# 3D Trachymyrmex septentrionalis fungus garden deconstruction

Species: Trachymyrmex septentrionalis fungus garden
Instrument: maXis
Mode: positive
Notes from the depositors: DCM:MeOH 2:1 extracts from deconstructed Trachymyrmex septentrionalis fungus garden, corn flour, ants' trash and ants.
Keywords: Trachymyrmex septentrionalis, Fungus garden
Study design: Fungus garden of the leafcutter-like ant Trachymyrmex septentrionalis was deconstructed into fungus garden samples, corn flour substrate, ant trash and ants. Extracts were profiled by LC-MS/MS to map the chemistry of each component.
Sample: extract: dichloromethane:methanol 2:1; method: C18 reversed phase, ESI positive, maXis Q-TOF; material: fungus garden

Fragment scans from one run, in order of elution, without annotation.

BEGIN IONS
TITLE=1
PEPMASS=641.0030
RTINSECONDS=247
602.020 100
603.026 15
540.007 9
375.198 9
392.166 8
182.083 8
641.002 8
216.112 7
330.072 7
232.102 7
253.151 6
186.120 6
166.084 6
639.387 6
END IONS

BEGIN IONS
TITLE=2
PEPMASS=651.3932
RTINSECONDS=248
651.392 100
633.391 14
451.213 10
268.099 7
125.018 5
634.383 4
615.390 4
123.121 3
273.115 3
187.116 3
633.335 3
384.202 3
499.718 3
111.089 3
END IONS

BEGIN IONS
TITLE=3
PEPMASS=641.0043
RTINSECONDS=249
602.019 100
330.066 24
603.043 22
511.258 19
582.017 12
278.075 10
193.092 10
540.023 10
513.260 8
367.185 8
227.119 7
639.391 7
201.044 7
229.098 7
END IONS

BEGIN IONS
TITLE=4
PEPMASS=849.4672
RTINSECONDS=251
399.223 100
300.156 79
512.305 44
400.223 23
686.319 18
500.310 14
513.313 13
272.161 13
189.122 12
201.085 11
687.327 10
301.158 9
360.156 8
473.248 8
END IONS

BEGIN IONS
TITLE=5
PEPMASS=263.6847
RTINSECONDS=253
202.107 100
102.092 47
145.050 33
203.114 13
127.038 9
228.126 8
123.115 8
100.025 7
246.151 7
231.084 6
102.059 6
156.995 5
183.103 5
174.101 5
END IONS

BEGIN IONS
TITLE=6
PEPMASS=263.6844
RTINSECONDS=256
202.108 100
102.091 30
123.119 30
145.048 23
203.111 12
128.109 9
232.090 9
184.170 9
227.138 8
186.106 7
123.081 7
124.120 7
171.024 7
231.099 7
END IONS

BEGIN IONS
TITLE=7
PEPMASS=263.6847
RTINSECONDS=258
202.108 100
123.119 66
102.092 45
145.053 35
203.112 14
107.050 13
170.074 11
95.088 9
121.099 8
124.117 8
185.103 8
241.136 8
245.146 7
202.056 7
END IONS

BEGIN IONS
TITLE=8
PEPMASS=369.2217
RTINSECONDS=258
369.219 100
157.091 19
138.133 19
197.110 19
351.212 16
175.106 12
213.143 11
202.112 10
367.189 9
353.967 9
300.981 8
254.944 7
96.084 7
123.120 6
END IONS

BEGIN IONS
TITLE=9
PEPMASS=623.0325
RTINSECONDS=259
540.006 100
623.032 93
477.989 37
558.017 35
393.969 23
475.994 23
455.987 19
413.975 16
415.971 13
541.010 12
331.954 12
351.959 10
289.943 7
457.982 6
END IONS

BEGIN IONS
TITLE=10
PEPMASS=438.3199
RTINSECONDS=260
338.231 100
438.325 49
298.201 45
339.229 24
195.139 23
234.122 11
225.129 10
325.213 10
299.204 9
337.210 8
282.188 8
388.252 7
109.070 7
202.104 7
END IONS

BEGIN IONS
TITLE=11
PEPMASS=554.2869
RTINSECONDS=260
198.124 100
154.133 40
95.062 21
153.128 15
212.102 13
197.119 12
127.034 12
199.130 9
111.057 9
217.073 9
261.064 8
186.103 8
145.046 6
387.258 6
END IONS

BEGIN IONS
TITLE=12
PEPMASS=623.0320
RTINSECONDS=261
623.032 100
540.006 94
477.990 35
558.017 34
475.994 21
393.971 20
455.988 17
413.978 14
415.973 12
541.008 11
331.954 11
351.959 8
289.944 6
478.986 5
END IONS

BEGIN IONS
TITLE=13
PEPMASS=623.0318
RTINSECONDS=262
540.006 100
623.032 96
477.989 36
558.016 34
475.993 23
393.970 21
455.988 18
413.977 14
415.973 14
331.954 12
541.009 11
351.958 7
289.942 6
457.982 6
END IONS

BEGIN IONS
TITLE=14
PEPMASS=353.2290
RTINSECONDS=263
353.227 100
202.106 62
102.094 27
123.118 18
143.097 11
284.187 10
97.032 9
216.150 8
163.114 8
351.207 8
101.030 7
124.122 7
175.063 7
236.118 7
END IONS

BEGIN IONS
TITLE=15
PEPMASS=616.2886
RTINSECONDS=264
179.050 100
469.236 83
162.024 68
366.209 62
291.195 62
233.060 44
323.171 40
329.118 29
125.095 28
231.049 26
308.091 25
451.225 23
293.210 23
348.210 22
END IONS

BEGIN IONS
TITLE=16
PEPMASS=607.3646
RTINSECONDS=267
607.364 100
407.193 23
589.360 14
201.119 7
267.119 6
408.185 6
120.082 5
328.134 5
198.060 5
228.083 5
592.266 5
324.930 5
351.203 4
157.097 4
END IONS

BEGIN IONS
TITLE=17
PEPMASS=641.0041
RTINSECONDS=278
602.025 100
641.004 22
216.130 13
603.022 12
540.002 10
228.119 9
310.995 8
216.111 8
582.024 8
583.008 7
349.148 7
513.040 7
347.120 7
250.181 7
END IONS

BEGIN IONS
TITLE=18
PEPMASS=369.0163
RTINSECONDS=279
367.204 100
210.119 33
257.056 20
201.127 20
229.056 14
308.223 13
349.199 10
333.218 10
171.092 9
350.205 8
263.140 8
192.087 8
255.096 7
261.157 7
END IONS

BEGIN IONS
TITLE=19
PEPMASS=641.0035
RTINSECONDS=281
602.017 100
641.007 18
351.206 16
603.039 16
257.195 15
601.968 13
582.001 12
311.120 12
271.076 11
398.190 10
280.023 8
197.062 8
267.163 8
637.987 8
END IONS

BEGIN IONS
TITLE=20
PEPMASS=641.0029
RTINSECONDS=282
602.019 100
603.037 9
337.197 9
291.187 8
105.074 8
622.023 8
413.254 8
153.092 7
326.229 7
639.302 7
234.043 7
324.138 7
256.116 7
385.180 7
END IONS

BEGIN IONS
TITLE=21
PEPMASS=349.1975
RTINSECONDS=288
349.198 100
249.109 31
202.110 15
247.088 9
109.074 7
95.086 6
218.089 6
324.211 5
109.089 5
255.103 5
161.004 5
229.080 5
102.094 5
184.097 5
END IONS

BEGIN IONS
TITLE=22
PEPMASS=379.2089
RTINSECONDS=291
247.094 100
279.120 35
379.210 27
202.108 15
248.094 13
261.114 11
284.181 9
246.093 9
331.220 8
133.966 7
185.096 7
331.246 7
145.044 7
173.094 6
END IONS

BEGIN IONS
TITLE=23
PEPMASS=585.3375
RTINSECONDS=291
216.123 100
371.219 55
202.109 42
585.339 21
217.124 19
123.119 18
324.215 18
372.215 13
159.070 8
349.201 7
242.137 5
331.183 5
397.235 5
203.110 5
END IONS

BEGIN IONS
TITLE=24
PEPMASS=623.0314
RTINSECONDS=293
540.006 100
623.033 94
477.989 43
558.017 34
475.992 24
393.970 24
455.986 21
415.972 14
413.977 13
331.955 12
541.011 11
351.960 9
289.944 8
457.982 8
END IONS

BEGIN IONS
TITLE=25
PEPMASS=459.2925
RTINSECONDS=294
275.110 100
441.281 56
459.292 54
442.283 22
276.114 9
217.102 5
202.109 4
245.071 4
186.078 4
109.103 3
267.173 3
383.274 3
443.291 3
187.074 3
END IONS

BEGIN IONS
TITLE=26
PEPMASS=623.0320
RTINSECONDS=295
623.031 100
540.005 99
477.988 40
558.016 35
475.992 21
393.971 20
455.988 18
413.976 15
415.972 13
541.008 12
331.954 11
351.961 8
289.943 8
457.984 6
END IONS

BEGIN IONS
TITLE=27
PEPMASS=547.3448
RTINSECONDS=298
547.345 100
529.335 76
363.162 76
530.338 19
364.166 11
305.150 9
389.158 7
531.345 6
489.337 5
471.329 5
306.165 4
494.004 3
213.047 3
110.074 3
END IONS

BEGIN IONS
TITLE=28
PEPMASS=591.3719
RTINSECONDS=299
591.373 100
573.360 46
407.189 21
574.365 13
408.190 6
533.384 4
575.367 3
515.357 2
349.191 2
534.364 2
516.354 2
381.161 2
365.160 1
409.195 1
END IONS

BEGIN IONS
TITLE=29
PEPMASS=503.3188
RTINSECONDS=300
319.135 100
503.319 81
485.306 47
486.311 12
261.125 11
320.139 11
445.310 10
152.071 6
486.271 5
262.136 5
446.333 4
487.317 4
427.302 4
189.134 4
END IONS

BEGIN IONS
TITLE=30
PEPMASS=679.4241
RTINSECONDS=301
679.424 100
661.414 15
662.413 4
495.243 3
621.419 3
349.197 2
603.396 1
496.253 1
365.231 1
103.043 1
622.436 1
663.430 1
140.065 1
315.192 1
END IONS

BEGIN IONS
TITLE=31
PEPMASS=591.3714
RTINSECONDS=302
591.372 100
573.363 44
407.188 28
574.364 12
533.364 6
575.382 4
515.361 3
408.189 3
349.183 3
285.141 2
534.372 2
516.379 2
239.137 1
301.131 1
END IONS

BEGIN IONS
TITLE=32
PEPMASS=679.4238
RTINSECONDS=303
679.425 100
661.410 14
495.239 7
662.405 4
621.422 4
185.098 3
103.039 2
367.254 2
147.066 2
662.454 2
175.095 1
677.405 1
497.241 1
349.176 1
END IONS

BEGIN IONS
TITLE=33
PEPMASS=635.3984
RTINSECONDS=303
635.398 100
617.388 25
451.212 12
618.393 9
577.396 4
619.388 2
559.387 2
379.207 1
578.405 1
433.218 1
277.175 1
177.107 1
393.210 1
560.386 1
END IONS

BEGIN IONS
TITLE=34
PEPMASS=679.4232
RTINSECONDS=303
679.424 100
661.411 18
662.416 5
495.242 5
621.419 3
663.411 1
496.245 1
603.412 1
437.235 1
367.178 1
622.417 1
623.426 1
END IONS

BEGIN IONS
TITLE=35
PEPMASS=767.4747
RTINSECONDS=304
767.475 100
749.474 7
103.037 5
362.236 4
119.071 3
705.958 3
583.310 2
235.106 2
424.322 2
765.436 2
166.163 2
709.465 2
483.153 2
134.090 2
END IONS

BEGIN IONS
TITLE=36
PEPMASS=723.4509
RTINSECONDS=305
723.451 100
705.444 8
706.445 3
539.264 3
355.185 2
707.452 1
665.439 1
133.081 1
540.275 1
177.115 1
666.447 1
103.044 1
186.102 1
275.198 1
END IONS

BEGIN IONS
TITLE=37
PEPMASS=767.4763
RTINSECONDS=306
767.478 100
749.463 4
750.470 3
583.294 3
103.043 2
133.085 2
591.828 1
163.097 1
561.317 1
710.472 1
349.196 1
341.083 1
177.127 1
709.477 1
END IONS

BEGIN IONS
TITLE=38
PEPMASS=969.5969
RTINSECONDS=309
659.383 100
660.387 37
385.189 29
367.181 24
349.167 18
642.375 9
386.195 9
369.190 7
661.405 7
368.185 7
661.387 6
641.380 5
333.175 4
365.140 4
END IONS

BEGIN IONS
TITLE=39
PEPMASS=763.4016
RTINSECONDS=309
453.189 100
454.188 46
103.041 14
437.194 13
333.200 12
455.193 8
561.310 7
334.196 7
335.223 6
163.104 6
361.194 5
98.976 4
355.186 4
235.103 4
END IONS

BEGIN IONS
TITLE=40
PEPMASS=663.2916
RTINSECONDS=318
337.273 100
333.202 26
367.178 21
338.274 21
355.186 20
334.204 13
337.235 11
349.169 8
349.191 8
368.182 8
369.187 6
335.219 6
147.117 5
350.172 5
END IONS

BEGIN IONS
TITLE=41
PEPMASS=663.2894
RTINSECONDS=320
335.218 100
337.235 61
333.203 42
334.208 33
337.272 29
261.110 21
336.222 19
349.198 12
338.275 9
338.235 8
347.179 5
350.199 4
262.112 3
317.214 2
END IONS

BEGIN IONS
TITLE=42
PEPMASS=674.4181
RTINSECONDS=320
261.110 100
349.198 35
262.113 14
350.201 6
233.115 3
331.186 3
347.182 2
END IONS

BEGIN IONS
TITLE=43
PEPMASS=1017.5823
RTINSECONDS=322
283.086 100
365.162 78
383.174 51
295.085 26
366.168 22
691.376 16
265.074 15
284.089 14
301.096 13
347.153 12
384.178 12
231.053 10
603.282 9
287.079 9
END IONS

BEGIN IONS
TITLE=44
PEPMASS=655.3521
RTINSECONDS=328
365.162 100
331.189 98
347.154 31
366.167 18
261.109 15
332.190 15
383.174 9
348.156 7
349.194 5
329.143 3
293.212 3
365.102 3
388.178 3
321.167 2
END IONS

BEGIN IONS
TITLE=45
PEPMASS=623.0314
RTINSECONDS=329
623.032 100
540.006 94
477.989 34
558.015 33
475.995 23
393.970 19
455.986 18
413.978 13
415.973 12
541.009 10
351.962 9
331.953 9
457.982 6
289.944 5
END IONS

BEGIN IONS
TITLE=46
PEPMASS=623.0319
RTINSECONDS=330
623.032 100
540.005 96
477.988 39
558.018 30
475.992 22
393.971 20
455.988 19
413.977 13
331.954 12
541.009 12
415.972 11
289.943 7
318.300 7
351.959 7
END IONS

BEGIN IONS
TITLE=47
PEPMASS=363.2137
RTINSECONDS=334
363.212 100
313.171 19
345.203 15
202.108 10
331.187 8
171.039 7
134.092 7
220.162 7
107.089 7
318.898 6
361.309 6
95.091 6
210.105 6
153.097 6
END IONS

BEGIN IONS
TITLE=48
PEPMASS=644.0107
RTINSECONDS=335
331.188 100
333.203 92
335.217 35
332.191 27
334.207 20
336.222 7
644.015 3
337.238 3
331.130 2
END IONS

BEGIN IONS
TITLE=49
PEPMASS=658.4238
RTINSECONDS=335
365.162 100
367.176 78
186.106 61
230.096 59
347.159 43
331.189 37
335.219 26
366.164 24
333.206 24
369.194 23
332.190 23
578.408 21
348.159 18
351.208 16
END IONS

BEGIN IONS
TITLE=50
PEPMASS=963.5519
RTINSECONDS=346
655.352 100
383.173 61
656.358 39
365.164 33
657.364 12
384.176 11
366.169 6
367.178 5
347.152 4
353.164 4
385.180 3
658.358 3
368.180 3
653.334 3
END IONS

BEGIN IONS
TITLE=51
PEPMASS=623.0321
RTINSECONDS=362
623.032 100
540.006 89
477.989 32
558.016 29
393.970 18
475.994 17
455.987 17
415.973 11
413.976 11
541.009 10
331.954 10
351.960 8
289.941 6
559.017 5
END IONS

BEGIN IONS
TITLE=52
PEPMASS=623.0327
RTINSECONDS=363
540.006 100
623.032 97
477.989 42
558.017 33
393.969 22
475.992 21
455.988 20
413.975 14
415.970 13
541.007 11
331.953 10
351.960 8
289.943 7
457.982 6
END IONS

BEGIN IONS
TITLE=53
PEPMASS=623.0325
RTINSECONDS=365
540.006 100
623.033 99
477.989 39
558.016 33
475.993 23
393.971 23
455.986 19
413.976 13
541.008 13
415.972 13
331.953 12
351.958 9
457.984 6
289.944 6
END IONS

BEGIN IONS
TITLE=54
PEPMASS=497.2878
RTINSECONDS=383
497.293 100
371.221 91
372.222 28
353.203 21
325.210 20
184.079 10
326.218 9
373.211 9
354.207 7
279.127 6
425.207 6
327.218 6
119.087 5
166.163 5
END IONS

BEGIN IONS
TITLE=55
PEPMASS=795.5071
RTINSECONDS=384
795.507 100
317.207 6
498.294 2
497.296 2
499.293 2
737.493 2
318.216 2
729.438 2
627.303 2
500.299 2
103.044 1
371.212 1
451.285 1
453.295 1
END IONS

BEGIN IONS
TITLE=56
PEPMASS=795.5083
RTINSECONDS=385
795.508 100
317.204 24
467.309 18
498.287 10
499.291 9
481.293 9
349.234 9
497.283 7
318.216 7
500.295 7
347.214 7
627.335 6
372.228 6
729.442 6
END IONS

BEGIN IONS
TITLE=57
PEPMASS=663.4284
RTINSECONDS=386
663.430 100
495.245 6
605.421 5
622.023 4
606.429 2
351.194 2
317.209 2
333.173 2
661.421 2
194.128 2
305.176 1
211.094 1
208.097 1
368.336 1
END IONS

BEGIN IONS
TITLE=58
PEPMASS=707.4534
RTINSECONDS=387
707.455 100
281.136 17
317.208 14
247.096 10
539.267 10
705.421 9
339.199 9
229.014 6
187.147 5
351.175 5
457.214 5
199.154 5
333.162 5
381.178 5
END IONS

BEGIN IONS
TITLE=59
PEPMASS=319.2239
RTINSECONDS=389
319.223 100
145.052 7
231.056 4
185.097 3
202.111 3
246.145 3
95.088 3
133.108 3
287.084 3
149.017 3
234.103 3
299.197 3
309.206 3
119.073 3
END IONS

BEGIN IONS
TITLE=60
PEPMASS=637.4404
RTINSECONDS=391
341.207 100
319.219 22
345.201 18
342.208 18
209.118 11
339.190 8
335.256 6
353.202 5
343.212 5
185.110 5
384.207 4
275.201 4
340.019 4
254.103 4
END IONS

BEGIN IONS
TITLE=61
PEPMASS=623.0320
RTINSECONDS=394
623.032 100
540.006 98
477.989 40
558.015 31
393.970 24
475.994 22
455.987 20
415.971 14
331.953 14
413.977 13
541.009 11
351.960 7
289.944 7
457.984 7
END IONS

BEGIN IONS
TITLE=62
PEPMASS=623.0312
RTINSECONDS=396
540.006 100
623.032 96
477.989 40
558.017 33
393.971 23
455.987 21
475.993 21
415.972 15
413.975 14
331.954 12
541.011 11
351.959 9
289.942 8
457.983 7
END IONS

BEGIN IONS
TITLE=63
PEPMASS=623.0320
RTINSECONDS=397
540.006 100
623.032 92
477.990 35
558.016 34
393.970 22
475.994 22
455.987 21
415.974 15
413.976 14
331.954 12
541.006 12
289.944 7
457.982 7
351.958 6
END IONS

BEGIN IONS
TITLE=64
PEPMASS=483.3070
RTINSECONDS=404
423.248 100
483.309 81
437.300 58
163.074 40
424.246 20
325.213 20
309.221 18
465.296 16
438.306 16
395.262 15
201.090 11
283.164 10
327.156 10
395.295 9
END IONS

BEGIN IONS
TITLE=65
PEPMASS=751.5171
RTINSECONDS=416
751.517 100
368.348 22
302.192 6
399.210 4
377.263 4
413.169 4
311.301 4
363.177 3
284.327 3
251.074 3
651.534 3
184.174 3
749.478 3
211.113 3
END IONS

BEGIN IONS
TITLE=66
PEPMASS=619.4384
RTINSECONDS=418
619.439 100
540.006 89
477.988 28
558.017 28
475.992 17
455.986 16
393.970 14
415.971 10
413.977 8
331.953 8
289.941 7
541.008 6
351.962 5
353.954 5
END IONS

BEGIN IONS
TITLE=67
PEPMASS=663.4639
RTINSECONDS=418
663.466 100
519.259 22
202.104 11
622.023 9
132.104 6
568.476 6
497.276 6
341.239 5
352.228 5
157.061 5
373.218 5
379.376 5
368.350 5
152.038 5
END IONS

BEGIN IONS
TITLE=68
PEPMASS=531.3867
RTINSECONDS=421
531.388 100
363.171 22
307.108 12
251.045 5
419.236 3
370.331 2
308.111 1
325.120 1
364.173 1
185.092 1
300.165 1
214.112 1
418.311 1
219.082 1
END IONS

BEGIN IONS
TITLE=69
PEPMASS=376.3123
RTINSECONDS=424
368.351 100
311.293 99
102.093 71
302.196 49
123.118 40
374.303 22
369.354 21
312.294 14
202.108 12
140.142 9
128.110 8
328.327 7
184.170 7
284.188 6
END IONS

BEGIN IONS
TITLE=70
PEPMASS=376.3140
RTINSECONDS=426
368.350 100
311.294 84
102.093 67
302.197 61
369.359 25
312.299 21
202.107 15
303.201 14
123.119 12
250.168 8
128.109 8
124.124 6
284.191 5
374.305 5
END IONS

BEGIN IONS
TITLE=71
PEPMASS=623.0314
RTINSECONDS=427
540.006 100
623.032 87
477.988 39
558.016 30
393.970 23
475.994 22
455.987 22
415.972 15
413.977 14
541.008 13
351.960 11
331.953 10
289.944 8
457.983 7
END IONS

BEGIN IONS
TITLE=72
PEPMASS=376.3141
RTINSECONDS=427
368.352 100
311.296 80
102.094 59
302.197 38
123.120 29
369.352 22
202.109 18
157.101 16
303.198 13
128.109 12
184.178 11
374.298 11
312.293 8
324.212 8
END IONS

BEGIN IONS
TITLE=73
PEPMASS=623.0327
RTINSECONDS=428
540.006 100
623.032 83
477.990 42
558.016 34
393.969 23
475.995 20
455.987 20
415.973 16
331.954 15
413.977 13
541.008 11
351.961 9
289.944 8
457.980 7
END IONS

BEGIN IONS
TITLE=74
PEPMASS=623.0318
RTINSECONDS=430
623.033 100
540.006 90
477.989 38
558.016 32
475.992 22
393.970 19
455.986 16
415.972 16
413.979 12
541.012 12
331.952 10
351.960 8
457.980 6
353.957 4
END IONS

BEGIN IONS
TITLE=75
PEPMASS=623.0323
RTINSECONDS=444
540.007 100
623.033 96
477.989 36
558.018 30
475.994 22
393.970 21
455.987 19
413.977 14
415.972 14
331.953 13
541.007 11
351.960 9
289.944 7
457.984 6
END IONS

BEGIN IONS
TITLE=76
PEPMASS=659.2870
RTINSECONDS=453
659.289 100
391.164 13
313.374 9
247.093 8
185.105 8
639.317 6
483.302 5
136.122 5
253.094 4
95.079 4
204.108 4
245.109 4
453.179 4
333.154 4
END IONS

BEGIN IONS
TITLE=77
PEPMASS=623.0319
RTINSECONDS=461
623.032 100
540.006 96
477.989 35
558.017 31
475.993 21
455.987 19
393.969 19
415.972 12
413.976 12
331.953 11
541.008 11
351.959 7
457.983 7
289.942 6
END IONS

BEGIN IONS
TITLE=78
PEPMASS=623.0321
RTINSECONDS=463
623.033 100
540.005 95
477.989 36
558.015 27
475.993 23
393.971 22
455.986 19
413.977 12
415.971 11
541.010 10
331.954 10
457.983 9
351.960 7
331.187 7
END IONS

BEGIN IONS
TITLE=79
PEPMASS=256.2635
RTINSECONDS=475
256.261 100
238.250 34
111.112 7
140.982 6
107.084 6
148.087 5
181.094 5
199.086 5
210.224 5
140.142 5
END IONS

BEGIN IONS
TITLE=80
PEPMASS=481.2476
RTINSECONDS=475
481.245 100
275.082 13
425.190 10
355.224 6
328.359 6
463.289 5
370.337 3
426.190 3
479.277 3
284.329 3
123.084 3
252.161 3
123.118 3
256.300 3
END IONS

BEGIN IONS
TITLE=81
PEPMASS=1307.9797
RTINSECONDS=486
451.317 100
452.320 30
469.328 22
879.646 8
470.331 6
880.649 5
453.323 4
END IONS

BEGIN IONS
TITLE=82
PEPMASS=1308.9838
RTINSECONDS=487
451.317 100
452.320 30
469.328 20
470.328 7
453.325 5
879.651 4
880.650 3
471.335 2
END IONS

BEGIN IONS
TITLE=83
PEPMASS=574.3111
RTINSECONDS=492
116.018 100
445.194 66
543.267 58
259.169 40
347.177 40
242.987 31
361.136 29
487.206 29
100.023 25
544.273 24
389.134 24
299.049 23
431.142 21
203.109 17
END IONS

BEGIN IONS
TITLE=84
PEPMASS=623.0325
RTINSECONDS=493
540.006 100
623.031 96
477.988 35
558.016 32
475.994 24
393.971 22
455.988 18
413.977 15
415.972 15
541.008 12
331.953 11
457.982 8
289.942 7
351.959 7
END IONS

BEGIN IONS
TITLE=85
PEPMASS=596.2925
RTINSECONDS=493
596.293 100
593.678 62
592.675 20
594.682 17
497.270 7
593.341 3
594.349 3
498.286 3
441.214 3
135.082 3
593.592 2
255.132 2
109.104 2
312.320 2
END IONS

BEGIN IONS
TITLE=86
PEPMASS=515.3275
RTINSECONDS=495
403.203 100
347.139 82
291.079 42
404.206 28
459.264 24
348.145 19
197.036 9
292.082 7
215.051 5
460.266 4
253.098 4
405.207 3
515.329 3
147.118 3
END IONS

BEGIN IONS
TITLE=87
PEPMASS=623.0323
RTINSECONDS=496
623.033 100
540.005 97
477.989 36
558.016 34
393.972 22
475.993 21
455.989 18
413.976 13
415.972 12
331.955 10
541.008 10
289.943 6
351.960 6
353.955 5
END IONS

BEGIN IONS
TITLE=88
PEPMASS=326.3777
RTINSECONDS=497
326.377 100
324.327 14
284.335 10
128.067 4
185.132 4
306.310 4
215.139 4
217.156 3
131.093 3
201.181 3
227.184 3
173.132 3
129.074 3
147.127 3
END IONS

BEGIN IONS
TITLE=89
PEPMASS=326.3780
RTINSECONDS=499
326.375 100
309.304 11
284.327 9
199.149 6
105.067 5
116.970 4
251.176 4
124.975 4
135.120 4
282.315 4
185.133 4
284.287 4
296.040 4
184.070 4
END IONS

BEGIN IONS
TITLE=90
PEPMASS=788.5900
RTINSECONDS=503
184.073 100
138.092 15
290.246 13
300.291 12
185.074 10
257.223 10
275.236 9
274.228 9
126.093 9
274.253 9
278.246 9
273.218 7
394.298 7
308.260 6
END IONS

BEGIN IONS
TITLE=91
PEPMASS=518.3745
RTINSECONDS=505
361.192 100
417.255 38
305.129 29
362.195 20
473.318 13
418.257 11
249.068 6
306.134 5
474.320 3
363.198 3
END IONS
